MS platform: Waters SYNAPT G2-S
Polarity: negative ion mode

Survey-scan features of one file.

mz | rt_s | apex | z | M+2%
465.991 | 341 | 3.2e4 | 1 | 12
419.067 | 344 | 2.8e5 | 1 | 7
230.997 | 344 | 9.5e4 | 1 | 4
654.061 | 344 | 4.2e4 | 1 | 14
407.985 | 347 | 7.7e4 | 1 | 10
270.009 | 348 | 3.4e4 | 1 | 5
383.083 | 350 | 2.8e5 | 1 | 6
382.102 | 350 | 4.8e4 | 1 | -
273.146 | 352 | 4.7e4 | 1 | -
217.018 | 352 | 4.3e4 | 1 | 4
246.992 | 353 | 1.8e5 | 1 | 4
167.035 | 354 | 5.3e4 | 1 | -
172.991 | 356 | 5.7e5 | 1 | 3
158.082 | 356 | 1.5e5 | 1 | 1
393.076 | 356 | 3.8e4 | 1 | 8
339.155 | 356 | 3.4e4 | 1 | -
368.974 | 356 | 3.4e4 | 1 | 9
324.074 | 359 | 1.1e5 | 1 | 2
308.082 | 362 | 9.0e4 | 1 | 5
202.018 | 364 | 4.3e4 | 1 | -
482.022 | 367 | 2.6e5 | 1 | 10
752.043 | 367 | 3.8e4 | 1 | 18
247.029 | 368 | 4.9e6 | 1 | 5
517.049 | 368 | 4.6e5 | 1 | 10
230.997 | 368 | 2.9e5 | 1 | 4
167.071 | 368 | 1.5e5 | 1 | 1
152.048 | 368 | 9.2e4 | - | -
501.017 | 368 | 5.4e4 | 1 | 12
160.040 | 372 | 1.5e5 | 1 | -
204.030 | 372 | 1.2e5 | 1 | -
531.028 | 373 | 2.4e5 | 1 | 15
293.079 | 374 | 3.2e4 | 1 | -
261.008 | 375 | 3.2e6 | 1 | 4
545.007 | 375 | 2.2e5 | 1 | 18
181.051 | 375 | 1.5e5 | 1 | 1
217.018 | 375 | 4.2e4 | 1 | 5
224.057 | 376 | 8.0e4 | 1 | -
324.074 | 376 | 3.3e4 | 1 | -
496.001 | 379 | 9.7e4 | 1 | -
409.082 | 379 | 6.7e4 | 1 | 11
343.105 | 380 | 8.0e5 | 1 | 2
423.062 | 382 | 7.8e4 | 1 | 7
517.048 | 383 | 5.4e4 | 1 | -
345.041 | 385 | 9.2e4 | 1 | 6
228.088 | 385 | 5.9e4 | 1 | -
234.992 | 387 | 5.2e4 | 1 | 5
158.082 | 387 | 4.6e4 | 1 | -
245.013 | 388 | 4.2e5 | 1 | 3
254.014 | 388 | 7.6e4 | 1 | 4
165.055 | 388 | 5.7e4 | 1 | -
235.073 | 388 | 5.5e4 | 1 | -
276.055 | 388 | 3.8e4 | 1 | -
297.147 | 388 | 3.3e4 | 1 | -
269.068 | 389 | 2.4e5 | 1 | 2
407.104 | 389 | 7.6e4 | 1 | -
275.024 | 389 | 7.0e4 | - | -
307.087 | 389 | 3.2e4 | - | -
175.061 | 390 | 2.5e5 | 1 | 1
246.045 | 391 | 2.3e5 | 1 | -
230.997 | 391 | 1.2e5 | 1 | 4
151.040 | 391 | 5.4e4 | - | -
242.050 | 392 | 2.2e5 | 1 | -
144.045 | 392 | 3.5e4 | 1 | -
380.098 | 392 | 3.5e4 | 1 | 10
221.013 | 392 | 3.3e4 | - | -
243.034 | 393 | 1.9e6 | 1 | 4
478.028 | 393 | 1.1e5 | 1 | 12
321.066 | 393 | 9.8e4 | 1 | 4
627.160 | 393 | 5.9e4 | 1 | 12
527.033 | 393 | 4.5e4 | 1 | 15
509.059 | 393 | 4.3e4 | 1 | -
261.008 | 394 | 2.2e6 | 1 | 4
279.103 | 394 | 2.3e5 | 1 | 5
496.002 | 394 | 1.5e5 | 1 | 11
181.051 | 394 | 9.5e4 | 1 | -
545.007 | 394 | 4.1e4 | 1 | 18
308.079 | 395 | 5.0e5 | 1 | 2
388.036 | 395 | 3.2e4 | 1 | -
409.083 | 396 | 4.8e5 | 1 | 6
275.024 | 396 | 1.7e5 | 1 | 4
195.067 | 396 | 6.3e4 | 1 | -
531.028 | 396 | 3.6e4 | 1 | 20
247.029 | 397 | 3.1e6 | 1 | 4
167.071 | 397 | 3.1e5 | 1 | 1
482.022 | 397 | 1.2e5 | 1 | 10
517.049 | 397 | 4.1e4 | 1 | 13
493.153 | 397 | 3.4e4 | 1 | 13
437.078 | 398 | 3.2e4 | 1 | -
245.050 | 400 | 3.5e5 | - | -
423.099 | 400 | 6.3e4 | 1 | -
685.188 | 400 | 5.8e4 | 1 | 17
221.013 | 400 | 3.4e4 | 1 | -
331.099 | 401 | 4.2e6 | 1 | 5
566.092 | 401 | 2.0e5 | 1 | 11
229.054 | 401 | 1.2e5 | 1 | 4
307.093 | 401 | 6.4e4 | - | -
246.049 | 401 | 5.8e4 | 1 | -
211.061 | 401 | 5.1e4 | - | -
353.080 | 401 | 3.8e4 | 1 | -
229.018 | 401 | 3.2e4 | - | -
293.017 | 402 | 1.3e5 | 1 | 9
178.051 | 402 | 8.9e4 | 1 | -
439.073 | 402 | 7.8e4 | 1 | -
429.052 | 403 | 3.3e5 | 1 | 7
676.165 | 403 | 6.2e4 | 1 | 15
272.060 | 403 | 3.6e4 | 1 | -
323.082 | 404 | 9.4e4 | 1 | -
446.996 | 405 | 2.5e5 | 1 | 9
242.998 | 405 | 1.2e5 | 1 | 3
482.022 | 405 | 5.6e4 | - | -
163.040 | 405 | 4.0e4 | 1 | -
357.121 | 407 | 4.3e5 | 1 | -
245.013 | 407 | 3.2e5 | 1 | 3
258.993 | 407 | 6.8e4 | 1 | -
263.024 | 408 | 3.3e4 | 1 | -
350.003 | 409 | 9.2e4 | 1 | 9
355.072 | 409 | 5.4e4 | 1 | 6
270.045 | 409 | 4.3e4 | 1 | -
629.124 | 410 | 8.4e5 | 1 | 9
496.039 | 410 | 9.3e4 | 1 | -
607.090 | 410 | 4.5e4 | 1 | 19
864.118 | 410 | 4.1e4 | 1 | 18
425.057 | 410 | 3.5e4 | 1 | -
212.003 | 411 | 3.5e6 | 1 | 4
261.045 | 411 | 2.0e6 | 1 | 4
311.046 | 411 | 3.5e5 | 1 | 5
289.004 | 411 | 4.8e4 | 1 | -
317.089 | 411 | 4.7e4 | 1 | 13
166.064 | 411 | 4.2e4 | - | -
290.983 | 411 | 3.9e4 | 1 | -
209.046 | 411 | 3.6e4 | 1 | -
308.100 | 412 | 3.0e5 | 1 | 2
371.101 | 412 | 2.7e5 | 1 | 3
178.051 | 412 | 1.7e5 | 1 | -
355.106 | 412 | 1.7e5 | 1 | -
134.061 | 412 | 1.1e5 | 1 | -
231.034 | 412 | 7.7e4 | 1 | -
233.086 | 412 | 6.8e4 | 1 | 4
353.072 | 412 | 6.6e4 | 1 | -
291.019 | 412 | 4.9e4 | - | -
252.089 | 412 | 4.0e4 | - | -
259.029 | 413 | 9.1e5 | 1 | 2
357.121 | 413 | 1.8e5 | 1 | -
215.002 | 413 | 3.6e4 | - | -
179.071 | 413 | 3.2e4 | 1 | -
510.018 | 414 | 2.2e5 | 1 | 10
195.067 | 414 | 1.4e5 | 1 | -
388.058 | 414 | 5.7e4 | 1 | -
437.079 | 414 | 3.2e4 | - | -
275.025 | 415 | 4.8e6 | 1 | 5
273.009 | 415 | 6.7e5 | 1 | -
193.051 | 415 | 2.0e5 | 1 | -
573.040 | 415 | 1.5e5 | 1 | 13
571.024 | 415 | 4.1e4 | 1 | -
245.050 | 416 | 3.2e5 | 1 | 1
543.029 | 416 | 1.1e5 | 1 | -
245.014 | 417 | 2.0e6 | 1 | 3
261.009 | 417 | 2.6e5 | 1 | 4
389.105 | 417 | 1.3e5 | 1 | -
480.007 | 417 | 9.7e4 | 1 | 12
513.018 | 417 | 4.9e4 | 1 | 8
165.056 | 417 | 4.9e4 | - | -
455.100 | 417 | 3.8e4 | 1 | -
279.001 | 418 | 7.7e4 | 1 | -
549.166 | 419 | 2.6e6 | 1 | 5
784.160 | 419 | 6.4e4 | 1 | 12
1121.325 | 419 | 5.6e4 | 1 | 21
795.225 | 419 | 5.5e4 | 1 | 15
647.135 | 419 | 3.9e4 | 1 | 14
215.002 | 420 | 1.6e5 | 1 | 4
230.026 | 420 | 1.5e5 | - | -
313.088 | 420 | 1.3e5 | 1 | -
293.017 | 420 | 1.1e5 | 1 | 7
571.148 | 420 | 1.1e5 | 1 | 6
229.018 | 420 | 5.6e4 | - | -
135.045 | 420 | 3.3e4 | - | -
261.045 | 421 | 1.7e6 | 1 | 4
252.089 | 421 | 6.3e4 | 1 | -
559.060 | 421 | 3.4e4 | 1 | 20
496.039 | 421 | 3.2e4 | 1 | -
493.139 | 422 | 1.4e5 | 1 | 5
305.071 | 423 | 9.5e4 | 1 | 4
331.099 | 424 | 8.6e5 | 1 | 6
393.125 | 424 | 5.2e4 | - | -
269.115 | 424 | 4.1e4 | - | -
251.141 | 424 | 3.7e4 | - | -
443.170 | 425 | 1.8e6 | 1 | 3
345.115 | 425 | 5.0e5 | 1 | 5
535.185 | 425 | 1.7e5 | 1 | 6
375.133 | 425 | 9.6e4 | 1 | -
541.138 | 425 | 5.6e4 | - | -
165.055 | 425 | 5.5e4 | - | -
656.181 | 425 | 4.6e4 | 1 | -
255.089 | 425 | 4.3e4 | - | -
364.018 | 425 | 4.1e4 | 1 | -
367.094 | 425 | 3.3e4 | - | -
245.013 | 427 | 5.6e5 | 1 | 3
281.115 | 427 | 2.4e5 | 1 | -
203.002 | 427 | 2.3e5 | 1 | -
291.091 | 427 | 7.9e4 | - | -
347.082 | 427 | 4.3e4 | - | -
568.207 | 427 | 4.1e4 | - | -
457.148 | 428 | 7.8e5 | 1 | 3
192.066 | 428 | 1.9e5 | 1 | -
294.102 | 428 | 1.1e5 | 1 | -
479.130 | 428 | 7.2e4 | 1 | -
229.018 | 428 | 7.0e4 | 1 | -
455.070 | 428 | 6.9e4 | 1 | 12
347.171 | 428 | 3.7e4 | - | -
365.071 | 428 | 3.3e4 | - | -
319.140 | 429 | 2.6e5 | 1 | -
222.080 | 429 | 1.9e5 | 1 | 3
401.157 | 429 | 1.0e5 | 1 | -
407.123 | 429 | 7.3e4 | 1 | 4
235.101 | 429 | 4.2e4 | 1 | -
459.247 | 429 | 3.3e4 | 1 | -
685.275 | 430 | 2.2e5 | 1 | 9
249.007 | 430 | 1.2e5 | 1 | 4
273.092 | 430 | 9.7e4 | 1 | -
237.088 | 430 | 8.9e4 | - | -
501.109 | 430 | 6.8e4 | 1 | -
295.130 | 432 | 4.2e5 | 1 | 2
335.118 | 433 | 2.3e5 | 1 | 4
535.184 | 433 | 2.1e5 | 1 | 6
383.082 | 433 | 4.6e4 | - | -
475.039 | 433 | 3.5e4 | 1 | -
549.164 | 434 | 1.8e6 | 1 | -
571.146 | 434 | 2.8e5 | 1 | 6
420.095 | 434 | 1.3e5 | 1 | 5
423.145 | 434 | 6.0e4 | 1 | -
425.158 | 435 | 3.5e5 | 1 | 4
172.097 | 435 | 5.4e4 | - | -
363.158 | 435 | 4.9e4 | 1 | -
407.147 | 435 | 3.3e4 | 1 | -
551.152 | 436 | 4.1e5 | 1 | 10
301.141 | 436 | 1.6e5 | 1 | 3
477.163 | 436 | 1.1e5 | 1 | 67
708.132 | 436 | 6.5e4 | 1 | 17
429.050 | 436 | 6.1e4 | 1 | -
423.097 | 436 | 4.1e4 | 1 | -
348.088 | 437 | 2.2e6 | 1 | 5
485.114 | 437 | 1.3e5 | 1 | 8
447.157 | 437 | 1.3e5 | 1 | -
593.089 | 437 | 1.2e5 | 1 | 13
370.070 | 437 | 9.9e4 | 1 | 7
313.123 | 437 | 6.6e4 | 1 | 6
314.100 | 437 | 6.6e4 | 1 | -
250.132 | 437 | 5.0e4 | - | -
1013.234 | 437 | 3.7e4 | 1 | -
508.108 | 438 | 8.2e4 | 1 | 13
236.060 | 438 | 5.5e4 | 1 | -
205.108 | 438 | 3.8e4 | - | -
404.194 | 439 | 1.2e6 | 1 | 3
347.172 | 439 | 4.9e4 | - | -
383.045 | 439 | 3.6e4 | 1 | -
390.066 | 440 | 6.4e4 | 1 | -
209.085 | 440 | 4.9e4 | 1 | -
339.004 | 440 | 4.8e4 | - | -
383.082 | 441 | 1.5e5 | 1 | 8
326.017 | 441 | 6.1e4 | 1 | 9
311.060 | 441 | 5.3e4 | 1 | -
307.086 | 441 | 3.2e4 | 1 | -
537.200 | 443 | 1.1e5 | 1 | -
590.286 | 443 | 8.6e4 | 1 | 6
391.108 | 443 | 7.1e4 | 1 | -
172.097 | 443 | 6.1e4 | - | -
325.096 | 443 | 6.0e4 | 1 | -
479.158 | 443 | 3.7e4 | - | -
182.082 | 444 | 6.4e4 | - | -
393.123 | 444 | 5.6e4 | 1 | -
435.142 | 444 | 5.5e4 | 1 | 10
321.156 | 444 | 3.5e4 | 1 | -
189.076 | 445 | 1.1e5 | - | -
293.016 | 445 | 1.1e5 | 1 | 8
471.163 | 445 | 8.7e4 | 1 | -
734.890 | 445 | 8.0e4 | 2 | -
317.124 | 445 | 5.3e4 | 1 | -
439.071 | 445 | 5.2e4 | 1 | 9
214.108 | 445 | 4.3e4 | - | -
355.050 | 445 | 3.8e4 | 1 | -
335.125 | 445 | 3.6e4 | - | -
439.108 | 446 | 1.4e5 | 1 | 8
373.128 | 446 | 5.7e4 | - | -
170.082 | 446 | 4.1e4 | - | -
453.087 | 447 | 4.1e6 | 1 | 7
418.208 | 447 | 3.0e5 | 1 | -
475.069 | 447 | 2.1e5 | 1 | 7
231.077 | 447 | 1.1e5 | - | -
929.166 | 447 | 1.1e5 | 1 | 21
437.091 | 447 | 8.0e4 | 1 | -
253.075 | 447 | 4.2e4 | - | -
283.083 | 447 | 3.8e4 | - | -
555.245 | 447 | 3.7e4 | - | -
293.063 | 448 | 4.7e5 | 1 | 8
223.064 | 448 | 8.3e4 | - | -
395.095 | 448 | 8.1e4 | 1 | 13
420.076 | 448 | 5.5e4 | 1 | -
373.114 | 448 | 5.4e4 | - | -
235.100 | 448 | 3.5e4 | 1 | -
521.203 | 448 | 3.3e4 | - | -
184.097 | 449 | 2.9e5 | 1 | -
456.158 | 449 | 8.6e4 | 1 | 9
445.044 | 449 | 5.6e4 | 1 | -
547.146 | 449 | 4.8e4 | 1 | -
301.123 | 449 | 3.8e4 | - | -
569.224 | 449 | 3.2e4 | 1 | -
523.219 | 450 | 9.6e5 | 1 | -
347.186 | 450 | 4.4e5 | 1 | 3
205.107 | 450 | 5.3e4 | - | -
365.084 | 450 | 4.8e4 | 1 | 10
577.300 | 451 | 2.8e5 | 1 | 5
613.088 | 451 | 3.7e4 | 1 | -
635.200 | 452 | 1.4e6 | 1 | 6
337.059 | 452 | 5.8e4 | - | -
328.086 | 452 | 4.7e4 | 1 | -
535.182 | 452 | 3.4e4 | 1 | -
285.007 | 452 | 3.2e4 | 1 | -
374.135 | 453 | 8.0e4 | - | -
251.103 | 453 | 6.9e4 | 1 | -
611.109 | 455 | 1.2e6 | 1 | 10
503.141 | 455 | 4.0e5 | 1 | 22
313.092 | 455 | 2.0e5 | 1 | 4
242.139 | 455 | 1.1e5 | 1 | -
537.198 | 455 | 6.7e4 | 1 | -
385.114 | 455 | 3.9e4 | - | -
417.049 | 455 | 3.9e4 | 1 | -
327.108 | 455 | 3.7e4 | - | -
299.059 | 455 | 3.1e4 | 1 | -
172.097 | 456 | 8.4e5 | 1 | -
510.108 | 456 | 1.7e5 | 1 | 8
525.123 | 456 | 7.2e4 | 1 | 9
405.049 | 456 | 6.9e4 | 1 | 23
187.006 | 456 | 6.5e4 | 1 | -
633.091 | 456 | 5.1e4 | 1 | 14
495.224 | 456 | 3.4e4 | 1 | -
423.112 | 456 | 3.2e4 | 1 | -
367.185 | 457 | 9.6e4 | 1 | -
491.156 | 457 | 9.4e4 | 1 | -
289.074 | 457 | 5.2e4 | 1 | -
446.109 | 457 | 4.8e4 | 1 | -
453.213 | 457 | 3.7e4 | 1 | -
549.162 | 458 | 2.9e5 | 1 | -
669.278 | 458 | 1.5e5 | 1 | -
245.012 | 458 | 1.1e5 | 1 | 5
217.107 | 458 | 9.7e4 | 1 | -
248.005 | 458 | 6.1e4 | 1 | 9
165.055 | 458 | 5.4e4 | 1 | -
219.123 | 458 | 4.4e4 | 1 | -
681.205 | 459 | 1.6e5 | 1 | 8
349.150 | 459 | 8.4e4 | 1 | -
321.155 | 459 | 5.9e4 | - | -
339.075 | 460 | 1.3e6 | 1 | 5
217.017 | 460 | 1.6e5 | 1 | 4
295.085 | 460 | 7.6e4 | 1 | -
695.221 | 460 | 4.7e4 | 1 | 11
376.142 | 460 | 3.5e4 | - | -
372.148 | 460 | 3.5e4 | - | -
551.178 | 461 | 5.5e5 | 1 | 5
477.177 | 461 | 4.6e5 | 1 | 5
553.229 | 461 | 7.6e4 | 1 | 8
204.066 | 461 | 6.3e4 | - | -
543.201 | 461 | 5.2e4 | 1 | 39
519.151 | 462 | 1.9e5 | 1 | 8
345.170 | 462 | 7.4e4 | - | -
244.118 | 462 | 6.8e4 | 1 | -
348.148 | 462 | 4.8e4 | - | -
373.129 | 463 | 2.3e6 | 1 | 3
412.155 | 463 | 7.6e5 | 1 | 6
281.114 | 463 | 5.4e5 | 1 | 5
621.220 | 463 | 1.5e5 | 1 | 7
881.363 | 463 | 8.7e4 | 1 | -
361.150 | 463 | 7.4e4 | 1 | -
325.096 | 463 | 6.7e4 | 1 | -
327.102 | 463 | 6.5e4 | - | -
283.096 | 463 | 5.7e4 | - | -
237.124 | 463 | 5.4e4 | - | -
347.134 | 463 | 4.6e4 | - | -
769.251 | 463 | 3.9e4 | - | -
502.139 | 463 | 3.2e4 | - | -
501.107 | 463 | 3.1e4 | 1 | 14
309.101 | 464 | 1.5e6 | 1 | 5
477.140 | 464 | 1.5e5 | 1 | -
425.181 | 464 | 1.2e5 | 1 | -
565.157 | 464 | 1.0e5 | 1 | 10
371.130 | 464 | 3.6e4 | - | -
292.122 | 464 | 3.6e4 | - | -
265.119 | 465 | 6.6e5 | 1 | 2
222.076 | 465 | 5.3e5 | 1 | 1
457.208 | 465 | 4.8e4 | 1 | -
223.108 | 465 | 3.8e4 | - | -
521.203 | 466 | 6.7e5 | 1 | -
529.136 | 466 | 7.6e4 | 1 | -
635.199 | 466 | 4.7e4 | 1 | -
211.062 | 466 | 3.7e4 | - | -
333.171 | 468 | 7.6e4 | 1 | -
539.124 | 468 | 6.1e4 | 1 | 11
288.087 | 468 | 3.2e4 | - | -
531.152 | 469 | 2.2e6 | 1 | 5
321.156 | 469 | 1.4e5 | 1 | -
1085.297 | 469 | 7.3e4 | 1 | 21
